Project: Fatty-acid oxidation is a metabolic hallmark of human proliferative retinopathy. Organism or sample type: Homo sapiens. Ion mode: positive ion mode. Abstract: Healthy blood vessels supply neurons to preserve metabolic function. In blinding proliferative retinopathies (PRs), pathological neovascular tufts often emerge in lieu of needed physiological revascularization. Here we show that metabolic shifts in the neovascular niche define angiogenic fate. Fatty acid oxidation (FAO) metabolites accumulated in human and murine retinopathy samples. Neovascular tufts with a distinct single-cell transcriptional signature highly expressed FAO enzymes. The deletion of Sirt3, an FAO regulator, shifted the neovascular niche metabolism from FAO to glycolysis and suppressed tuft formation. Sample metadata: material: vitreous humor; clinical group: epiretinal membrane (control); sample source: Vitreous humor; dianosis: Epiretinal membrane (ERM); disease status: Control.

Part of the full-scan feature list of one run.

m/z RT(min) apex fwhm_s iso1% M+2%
89.507 5.71 1.7e5 6 - -
328.915 5.71 1.5e5 4 - -
549.416 5.71 1.4e5 4 61 -
203.931 5.71 1.3e5 4 - -
181.988 5.71 1.3e5 5 - -
97.514 5.71 9.4e4 7 - -
414.431 5.72 8.0e4 6 29 -
585.271 5.73 2.4e5 4 42 -
321.144 5.73 1.1e5 4 - -
270.316 5.75 8.3e5 4 15 -
449.327 5.75 8.0e4 4 - -
140.038 5.75 7.8e4 4 - -
244.079 5.75 5.6e5 8 - -
82.945 5.75 7.7e4 31 - -
186.076 5.76 7.9e4 7 - -
100.076 5.77 4.7e5 118 - -
535.400 5.77 1.2e5 6 48 -
126.091 5.78 8.1e5 4 6 -
125.107 5.78 4.0e5 5 8 -
213.960 5.78 2.3e5 3 - -
143.118 5.78 2.2e5 4 - -
186.981 5.78 1.6e5 4 - -
111.020 5.78 1.5e5 7 - -
224.012 5.78 1.3e5 11 - -
375.285 5.78 7.5e4 5 - -
98.512 5.79 8.8e5 3 - -
159.969 5.79 3.4e5 5 - -
180.990 5.79 3.0e5 5 - -
97.969 5.79 1.9e5 5 - -
139.963 5.79 1.7e5 5 - -
89.507 5.79 1.4e5 4 - -
232.097 5.79 1.3e5 4 - -
214.085 5.79 1.3e5 12 - -
181.988 5.79 1.3e5 3 21 77
485.356 5.79 9.6e4 4 48 -
175.071 5.79 8.0e4 5 - -
112.051 5.80 4.2e5 4 - -
262.180 5.80 3.5e5 6 18 -
280.091 5.80 9.2e4 4 - -
258.109 5.80 8.4e4 4 - -
141.000 5.81 1.2e6 18 - -
131.930 5.81 5.0e5 2 - -
154.990 5.81 4.8e5 5 - -
174.953 5.81 4.1e5 4 - -
122.096 5.81 2.5e5 51 - -
618.000 5.81 1.9e5 4 28 -
318.887 5.81 1.4e5 4 - -
133.927 5.81 1.3e5 5 - -
214.155 5.82 1.6e5 4 - -
320.204 5.82 1.3e5 13 - -
296.169 5.82 5.9e5 4 12 -
646.031 5.82 9.7e4 3 - -
262.038 5.83 3.4e5 6 10 -
286.311 5.83 2.0e5 4 20 -
233.190 5.83 2.0e5 8 - -
173.081 5.84 8.9e4 5 - -
306.002 5.84 7.8e4 6 - -
246.095 5.85 2.9e5 6 10 -
182.048 5.85 1.5e5 4 - -
571.429 5.85 1.3e5 4 76 -
358.368 5.85 1.2e5 4 32 -
228.269 5.85 1.0e5 6 - -
224.113 5.85 9.4e4 6 - -
188.054 5.86 2.0e5 4 - -
202.217 5.86 1.9e5 4 12 -
140.082 5.86 1.7e5 4 - -
256.264 5.86 1.3e5 7 - -
346.311 5.86 7.9e4 5 - -
227.175 5.87 1.1e6 2 11 -
340.394 5.87 4.2e5 3 19 -
346.332 5.88 1.4e5 5 21 -
364.121 5.89 6.1e5 4 - -
633.995 5.89 1.1e5 3 25 -
258.279 5.89 1.2e6 4 15 -
170.092 5.89 4.7e5 4 - -
186.222 5.89 4.3e5 16 - -
184.064 5.89 9.4e4 5 - -
232.206 5.89 7.5e4 4 - -
372.244 5.90 2.3e5 4 26 -
358.228 5.90 2.1e5 4 31 -
214.096 5.90 1.4e5 4 - -
244.206 5.90 1.1e5 4 - -
231.084 5.90 1.0e5 14 - -
557.915 5.90 7.7e4 13 - -
242.284 5.91 2.1e5 10 17 -
113.964 5.92 8.4e5 2 - -
312.363 5.92 6.1e5 4 19 -
131.930 5.92 6.0e5 2 - -
139.988 5.92 6.0e5 2 - -
154.990 5.92 5.9e5 2 - -
162.076 5.92 5.8e5 2 - -
159.969 5.92 5.3e5 3 - -
174.953 5.92 5.1e5 3 - -
130.050 5.92 5.1e5 2 - -
203.053 5.92 4.5e5 2 - -
430.389 5.92 4.0e5 4 29 -
111.020 5.92 3.8e5 3 - -
213.960 5.92 3.7e5 3 - -
200.237 5.92 3.3e5 4 12 -
186.981 5.92 3.1e5 2 - -
143.959 5.92 2.9e5 4 - -
89.507 5.92 2.8e5 3 - -
144.066 5.92 2.6e5 2 - -
181.988 5.92 2.5e5 4 - -
125.986 5.92 2.5e5 40 - -
174.957 5.92 2.4e5 3 - -
140.996 5.92 2.3e5 3 - -
200.972 5.92 2.1e5 13 - -
114.066 5.92 2.1e5 2 - -
213.983 5.92 2.0e5 3 - -
364.121 5.92 2.0e5 2 - -
141.983 5.92 1.9e5 3 - -
180.087 5.92 1.7e5 4 - -
133.927 5.92 1.5e5 4 - -
118.086 5.92 1.5e5 2 - -
112.018 5.92 1.4e5 4 - -
142.962 5.92 1.3e5 3 - -
203.931 5.92 1.3e5 3 - -
99.512 5.92 1.2e5 3 - -
128.951 5.92 1.2e5 3 - -
127.039 5.92 1.1e5 7 - -
145.954 5.92 1.1e5 3 - -
169.977 5.92 1.0e5 2 - -
116.071 5.92 1.0e5 3 - -
130.966 5.92 9.6e4 4 - -
354.932 5.92 9.2e4 4 - -
209.102 5.92 8.4e4 9 - -
142.991 5.92 8.4e4 3 - -
97.028 5.92 7.9e4 6 - -
114.091 5.93 6.9e5 5 - -
272.259 5.93 1.9e5 4 21 -
85.028 5.93 9.4e4 8 - -
282.049 5.93 8.7e4 4 - -
266.075 5.94 1.0e6 4 7 -
244.093 5.94 1.0e6 4 7 -
118.065 5.94 9.8e5 12 - -
245.186 5.94 4.0e5 5 17 -
318.300 5.94 3.0e5 5 21 -
264.232 5.94 2.6e5 4 17 -
89.035 5.94 2.1e5 4 - -
428.374 5.94 1.4e5 3 25 -
557.414 5.94 1.3e5 5 - -
487.179 5.94 1.3e5 3 - -
180.990 5.95 3.1e5 2 - -
328.915 5.95 1.9e5 3 - -
214.084 5.95 1.4e5 20 - -
298.347 5.95 1.3e5 4 - -
138.995 5.96 7.3e5 2 - -
139.963 5.96 2.3e5 5 - -
97.969 5.96 2.1e5 2 - -
224.012 5.96 1.7e5 5 - -
340.260 5.96 6.9e5 4 17 -
371.228 5.96 2.8e5 5 19 -
212.118 5.96 1.9e5 4 - -
87.055 5.97 4.5e5 7 - -
402.358 5.97 4.4e5 4 27 -
135.003 5.97 1.2e5 9 - -
381.079 5.97 9.6e4 7 - -
231.170 5.98 1.2e6 4 11 -
230.140 5.98 5.5e5 82 - -
284.331 5.98 4.1e5 4 20 -
146.081 5.98 1.3e5 11 - -
277.090 5.99 1.3e6 5 10 3
114.091 6.00 7.2e5 7 - -
110.020 6.00 6.2e5 2 - -
98.512 6.00 4.0e5 2 - -
288.290 6.00 3.3e5 4 18 -
184.986 6.00 2.9e5 2 - -
113.964 6.00 2.8e5 2 - -
159.969 6.00 2.5e5 2 - -
154.990 6.00 1.8e5 2 - -
180.990 6.00 1.8e5 2 - -
593.442 6.00 1.4e5 5 65 -
139.963 6.00 1.4e5 3 - -
97.969 6.00 1.2e5 2 - -
383.197 6.00 8.2e4 3 - -
130.061 6.01 1.2e6 4 3 -
152.043 6.01 1.3e5 4 - -
185.103 6.01 1.2e5 4 - -
83.060 6.02 1.2e6 14 - -
290.269 6.02 9.3e5 5 19 -
278.248 6.02 1.3e6 3 16 -
126.022 6.02 7.6e5 2 - -
339.207 6.02 7.5e5 4 21 -
219.174 6.02 3.9e5 4 16 -
217.155 6.04 1.1e6 4 9 -
244.227 6.04 1.2e5 4 - -
274.274 6.04 1.2e5 4 - -
263.074 6.05 3.9e5 7 9 -
221.045 6.05 2.2e5 7 - -
169.986 6.06 1.3e6 8 - -
294.243 6.06 1.7e5 4 21 -
355.368 6.06 1.5e5 3 26 -
579.427 6.06 1.3e5 9 68 -
128.131 6.06 1.1e5 4 - -
188.152 6.07 4.0e5 4 11 -
428.085 6.07 1.5e5 5 - -
200.201 6.07 1.5e5 4 - -
364.121 6.08 2.4e5 9 - -
199.063 6.08 1.9e5 6 - -
